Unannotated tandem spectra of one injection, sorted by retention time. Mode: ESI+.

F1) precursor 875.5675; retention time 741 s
"mass/charge","Height"
"875.559","999"
"432.227","524"
"872.566","499"
"593.271","280"
"559.266","229"
"414.213","195"
"594.269","191"
"873.583","184"
"871.574","162"
"857.557","145"
"433.224","139"
"592.263","127"
"226.953","121"
"434.235","116"

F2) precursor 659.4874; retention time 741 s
"mass/charge","Height"
"591.495","999"
"592.502","710"
"657.511","198"
"657.385","140"
"593.499","134"
"642.565","118"
"592.158","111"
"181.146","107"
"194.082","107"
"405.263","105"
"495.553","103"
"523.736","101"
"655.580","101"
"432.340","99"

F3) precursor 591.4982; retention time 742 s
"mass/charge","Height"
"591.492","999"
"588.501","473"
"589.504","260"
"589.396","218"
"587.502","159"
"494.567","140"
"317.202","128"
"340.826","108"
"555.341","98"
"219.187","93"
"148.851","90"
"236.089","85"
"403.175","85"
"525.401","85"

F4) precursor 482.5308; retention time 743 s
"mass/charge","Height"
"482.529","999"
"480.551","395"
"254.282","119"
"198.216","89"
"282.314","80"
"367.256","75"
"179.071","73"
"465.525","71"
"188.189","66"
"342.161","63"
"213.182","60"
"240.276","60"
"227.145","57"
"243.933","57"

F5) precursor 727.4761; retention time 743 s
"mass/charge","Height"
"685.436","999"
"686.432","571"
"591.502","394"
"592.508","281"
"687.442","224"
"725.530","106"
"688.451","87"
"339.332","75"
"155.055","71"
"172.117","69"
"363.247","69"
"236.138","66"
"162.996","65"
"367.069","65"

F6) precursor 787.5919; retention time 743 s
"mass/charge","Height"
"226.955","999"
"785.502","772"
"785.582","593"
"784.727","441"
"363.938","407"
"783.568","365"
"784.677","365"
"243.944","351"
"311.926","351"
"582.304","338"
"430.907","331"
"100.123","324"
"723.153","324"
"431.911","317"

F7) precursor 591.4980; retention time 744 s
"mass/charge","Height"
"588.615","999"
"589.607","767"
"589.482","280"
"210.027","239"
"174.986","184"
"144.104","177"
"199.192","177"
"277.186","177"
"556.094","177"
"321.329","174"
"582.262","171"
"589.828","171"
"494.659","167"
"57.008","164"

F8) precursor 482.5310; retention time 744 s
"mass/charge","Height"
"256.221","999"
"258.316","743"
"433.878","743"
"230.293","692"
"261.927","640"
"476.997","602"
"238.201","589"
"410.915","589"
"255.317","577"
"475.307","563"
"218.161","551"
"464.100","551"
"209.241","538"
"430.522","538"

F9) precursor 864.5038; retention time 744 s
"mass/charge","Height"
"595.434","999"
"226.992","671"
"294.992","600"
"575.374","425"
"635.399","402"
"594.427","367"
"158.988","317"
"577.416","299"
"636.381","291"
"845.626","270"
"551.388","227"
"849.706","225"
"596.445","217"
"636.416","212"

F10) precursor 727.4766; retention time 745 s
"mass/charge","Height"
"685.557","999"
"686.561","381"
"591.601","255"
"592.610","104"
"687.556","92"
"725.628","80"
"158.996","79"
"725.675","67"
"724.729","59"
"659.678","58"
"593.608","57"
"688.564","57"
"239.186","53"
"430.997","53"

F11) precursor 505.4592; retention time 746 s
"mass/charge","Height"
"371.226","999"
"503.413","546"
"433.986","518"
"264.190","509"
"189.117","472"
"211.255","435"
"208.254","416"
"502.425","416"
"467.202","407"
"184.920","398"
"354.962","398"
"216.249","380"
"256.303","380"
"456.917","380"

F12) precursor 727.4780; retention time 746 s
"mass/charge","Height"
"685.558","999"
"686.561","840"
"591.605","677"
"592.604","207"
"687.568","153"
"725.684","115"
"725.652","107"
"725.666","103"
"659.626","98"
"593.613","89"
"158.990","80"
"327.139","73"
"489.951","73"
"495.673","73"

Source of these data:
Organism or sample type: Cyanobacteria
Instrument: maXis
Method: maXis instrument
Data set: Cyanobacterial collection Plate31
